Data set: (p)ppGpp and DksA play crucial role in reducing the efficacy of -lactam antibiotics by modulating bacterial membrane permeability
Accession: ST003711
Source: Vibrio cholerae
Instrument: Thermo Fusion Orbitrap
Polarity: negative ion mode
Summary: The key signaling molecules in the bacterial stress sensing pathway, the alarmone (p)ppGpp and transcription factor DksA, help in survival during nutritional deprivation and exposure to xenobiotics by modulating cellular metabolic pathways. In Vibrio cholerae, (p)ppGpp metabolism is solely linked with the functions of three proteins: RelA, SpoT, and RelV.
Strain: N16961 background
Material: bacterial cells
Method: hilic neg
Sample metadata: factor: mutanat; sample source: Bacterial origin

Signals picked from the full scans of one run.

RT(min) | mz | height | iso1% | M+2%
16.88 | 143.9913 | 5.7e3 | - | -
16.91 | 116.9723 | 5.2e4 | - | -
16.91 | 105.0192 | 3.1e4 | - | -
16.94 | 134.0471 | 3.6e4 | - | -
16.94 | 87.0449 | 5.8e3 | - | -
16.97 | 120.9276 | 5.2e3 | - | -
17.00 | 408.9116 | 1.4e4 | - | -
17.00 | 506.8887 | 9.0e3 | - | -
17.03 | 101.0242 | 5.5e4 | 5 | -
17.03 | 412.9574 | 8.2e3 | - | -
17.03 | 468.8680 | 6.6e3 | - | -
17.03 | 322.7441 | 5.0e3 | - | -
17.06 | 670.8377 | 5.6e3 | - | -
17.12 | 122.0246 | 6.3e4 | - | -
17.12 | 116.9723 | 4.9e4 | - | -
17.12 | 522.7794 | 5.2e3 | - | -
17.20 | 98.9667 | 5.1e4 | - | -
17.20 | 157.9941 | 5.0e4 | - | -
17.20 | 664.7652 | 5.6e3 | - | -
17.23 | 127.0399 | 7.0e3 | - | -
17.26 | 127.0011 | 3.3e4 | - | -
17.32 | 134.0471 | 3.7e4 | - | -
17.35 | 117.0555 | 1.1e4 | - | -
17.35 | 360.8227 | 1.1e4 | - | -
17.35 | 173.0818 | 4.9e3 | - | -
17.38 | 150.9479 | 5.2e3 | - | -
17.41 | 98.9667 | 4.8e4 | - | -
17.41 | 120.0565 | 5.3e3 | - | -
17.43 | 116.9723 | 5.5e4 | - | -
17.43 | 304.8562 | 6.4e3 | - | -
17.46 | 564.7901 | 9.3e3 | - | -
17.46 | 154.9472 | 7.3e3 | - | -
17.46 | 176.9359 | 5.7e3 | - | -
17.46 | 290.9358 | 5.1e3 | - | -
17.49 | 201.0255 | 4.4e4 | - | -
17.49 | 220.9959 | 5.1e3 | - | -
17.52 | 194.9556 | 5.8e3 | - | -
17.52 | 158.0902 | 5.2e3 | - | -
17.52 | 232.8374 | 5.2e3 | - | -
17.58 | 101.0242 | 5.4e4 | - | -
17.58 | 115.0399 | 4.5e4 | - | -
17.58 | 227.1654 | 5.1e3 | - | -
17.61 | 110.8988 | 3.8e4 | - | -
17.61 | 127.0011 | 3.6e4 | - | -
17.61 | 100.0038 | 9.4e3 | - | -
17.61 | 172.1059 | 5.4e3 | - | -
17.61 | 566.7696 | 5.0e3 | - | -
17.64 | 143.0712 | 3.9e4 | - | -
17.67 | 448.8470 | 7.4e3 | - | -
17.67 | 242.9135 | 4.9e3 | - | -
17.73 | 116.9723 | 4.9e4 | - | -
17.73 | 148.0614 | 8.5e3 | - | -
17.73 | 336.9712 | 5.7e3 | - | -
17.73 | 372.8128 | 4.9e3 | - | -
17.82 | 112.9991 | 6.9e3 | - | -
17.85 | 75.0086 | 5.8e4 | - | -
17.88 | 103.0035 | 6.2e3 | - | -
17.88 | 169.0869 | 5.9e3 | - | -
17.88 | 136.9225 | 5.3e3 | - | -
17.88 | 132.0301 | 5.3e3 | - | -
17.90 | 98.9667 | 4.6e4 | - | -
17.90 | 130.0508 | 6.3e3 | - | -
17.93 | 116.9723 | 5.0e4 | - | -
17.93 | 187.0975 | 8.6e3 | - | -
18.02 | 380.8895 | 5.9e3 | - | -
18.05 | 134.8945 | 3.2e4 | - | -
18.08 | 171.0661 | 7.7e3 | - | -
18.11 | 330.8981 | 5.8e3 | - | -
18.11 | 378.8647 | 5.0e3 | - | -
18.14 | 220.1469 | 2.7e4 | - | -
18.14 | 326.1109 | 5.9e3 | - | -
18.17 | 116.9723 | 4.7e4 | - | -
18.17 | 143.0712 | 3.6e4 | - | -
18.17 | 199.1340 | 1.1e4 | - | -
18.17 | 103.0399 | 8.7e3 | - | -
18.20 | 101.0242 | 6.4e4 | - | -
18.20 | 176.9810 | 4.9e3 | - | -
18.23 | 129.0555 | 3.8e4 | - | -
18.23 | 400.7579 | 5.7e3 | - | -
18.26 | 98.9667 | 4.9e4 | - | -
18.26 | 299.0025 | 5.0e3 | - | -
18.29 | 230.9235 | 1.0e4 | - | -
18.32 | 145.0869 | 1.2e4 | - | -
18.32 | 269.2488 | 4.9e3 | - | -
18.37 | 134.8945 | 3.1e4 | - | -
18.37 | 135.0309 | 5.2e3 | - | -
18.40 | 185.0819 | 8.4e3 | - | -
18.40 | 141.0555 | 6.2e3 | - | -
18.44 | 386.8649 | 9.4e3 | - | -
18.44 | 336.7782 | 4.9e3 | - | -
18.46 | 72.9929 | 1.6e4 | - | -
18.52 | 157.0869 | 4.2e4 | - | -
18.52 | 96.9599 | 5.0e3 | - | -
18.55 | 129.0555 | 4.0e4 | - | -
18.55 | 143.0712 | 3.8e4 | - | -
18.58 | 286.8901 | 2.1e4 | - | -
18.58 | 117.0192 | 1.8e4 | - | -
18.58 | 159.1025 | 9.2e3 | - | -
18.61 | 221.0667 | 6.4e3 | - | -
18.64 | 157.9941 | 5.5e4 | - | -
